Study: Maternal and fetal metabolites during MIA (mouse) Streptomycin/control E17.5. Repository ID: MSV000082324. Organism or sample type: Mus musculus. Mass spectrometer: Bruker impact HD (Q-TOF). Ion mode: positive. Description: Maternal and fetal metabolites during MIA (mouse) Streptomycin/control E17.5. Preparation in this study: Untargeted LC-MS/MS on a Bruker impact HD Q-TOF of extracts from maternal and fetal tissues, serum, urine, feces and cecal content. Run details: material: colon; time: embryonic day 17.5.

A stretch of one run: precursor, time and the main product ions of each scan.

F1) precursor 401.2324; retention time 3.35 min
401.2361; 100 | 399.2489; 20 | 399.1791; 10 | 399.1262; 11 | 387.2353; 9 | 378.1862; 9 | 373.1953; 9 | 322.1618; 10 | 270.1711; 9 | 256.1035; 14 | 242.1895; 21 | 230.1198; 10 | 199.0042; 9 | 145.1065; 13 | 129.1028; 21 | 102.0561; 14 | 87.0581; 9 | 86.0591; 15

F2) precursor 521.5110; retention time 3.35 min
519.7409; 17 | 519.6199; 21 | 519.1790; 15 | 507.4969; 100 | 498.4975; 23 | 497.0993; 17 | 480.2344; 16 | 478.6784; 19 | 466.2449; 17 | 455.2115; 18 | 435.1475; 18 | 418.2578; 20 | 293.1501; 16 | 218.0776; 17 | 197.1308; 19 | 170.1004; 20 | 133.0632; 17 | 84.0794; 21

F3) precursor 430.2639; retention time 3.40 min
430.2649; 100 | 414.2492; 11 | 388.4641; 11 | 367.1519; 13 | 312.1773; 11 | 298.1443; 12 | 220.0286; 10 | 217.1181; 20 | 211.0804; 10 | 187.0717; 12 | 152.0700; 10 | 147.0788; 52 | 144.0777; 10 | 133.0653; 41 | 130.0507; 41 | 129.1038; 17 | 116.0702; 16 | 86.0985; 33

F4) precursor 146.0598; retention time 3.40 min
146.0589; 100 | 130.0894; 9 | 128.0490; 5 | 121.9962; 5 | 106.8597; 5

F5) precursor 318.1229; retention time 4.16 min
318.1236; 25 | 300.1541; 9 | 299.1479; 35 | 251.0892; 66 | 239.0445; 9 | 184.0504; 100 | 169.0457; 9 | 165.0775; 41 | 147.0705; 9 | 147.0323; 15 | 137.0281; 8 | 136.0820; 10 | 135.0815; 62 | 129.0565; 18 | 119.0883; 11 | 110.0130; 9 | 83.0362; 7 | 81.0326; 9

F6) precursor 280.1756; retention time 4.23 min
280.1749; 5 | 263.1440; 22 | 251.0658; 14 | 242.1030; 12 | 227.9693; 9 | 219.9645; 6 | 219.0295; 14 | 185.1560; 14 | 176.9714; 12 | 154.9808; 9 | 151.1573; 11 | 113.0607; 100 | 113.0340; 14 | 76.0420; 9

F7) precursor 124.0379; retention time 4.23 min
124.0387; 100 | 80.0487; 43

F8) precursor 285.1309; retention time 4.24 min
285.1320; 100 | 283.1605; 5 | 283.1206; 7 | 281.0169; 5 | 276.0861; 5 | 250.0231; 5 | 247.2379; 5 | 239.1472; 4 | 235.0097; 6 | 216.1645; 7 | 174.9890; 6 | 140.1614; 4 | 136.0811; 5 | 113.0560; 6 | 111.1186; 5 | 108.0449; 4 | 86.0988; 7 | 81.0701; 6

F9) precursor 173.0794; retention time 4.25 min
168.0257; 31 | 154.9650; 17 | 150.0176; 100 | 149.9390; 94 | 143.9954; 27 | 132.0014; 63 | 130.9353; 42 | 125.9941; 56 | 115.0418; 27

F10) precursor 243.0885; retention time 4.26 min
243.0868; 100 | 234.0711; 4 | 232.1197; 3 | 230.1131; 4 | 216.0800; 25 | 204.1100; 4 | 200.0873; 3 | 198.0614; 12 | 186.0434; 5 | 181.0469; 4 | 179.0460; 4 | 178.9777; 4 | 172.0906; 20 | 155.2001; 4 | 133.0153; 3 | 127.0599; 3 | 116.0527; 3 | 79.0227; 5

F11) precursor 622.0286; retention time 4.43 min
622.0292; 100 | 620.3375; 4 | 558.0201; 4 | 540.0078; 6 | 507.1437; 4 | 475.9884; 4 | 411.9792; 4 | 349.9687; 4 | 331.9576; 7 | 322.1298; 4 | 321.1326; 21 | 289.9426; 5 | 213.0901; 4 | 187.1129; 4 | 129.1008; 7 | 120.0817; 4 | 87.1000; 4 | 86.0958; 4

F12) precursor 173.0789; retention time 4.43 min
173.0797; 100 | 168.9820; 12 | 167.9503; 12 | 164.9871; 10 | 161.0860; 10 | 150.0139; 36 | 149.8898; 12 | 149.8429; 6 | 149.8157; 7 | 145.0798; 16 | 127.9879; 16 | 127.0462; 8 | 125.9882; 6 | 119.9963; 5 | 84.9596; 27 | 83.0200; 12
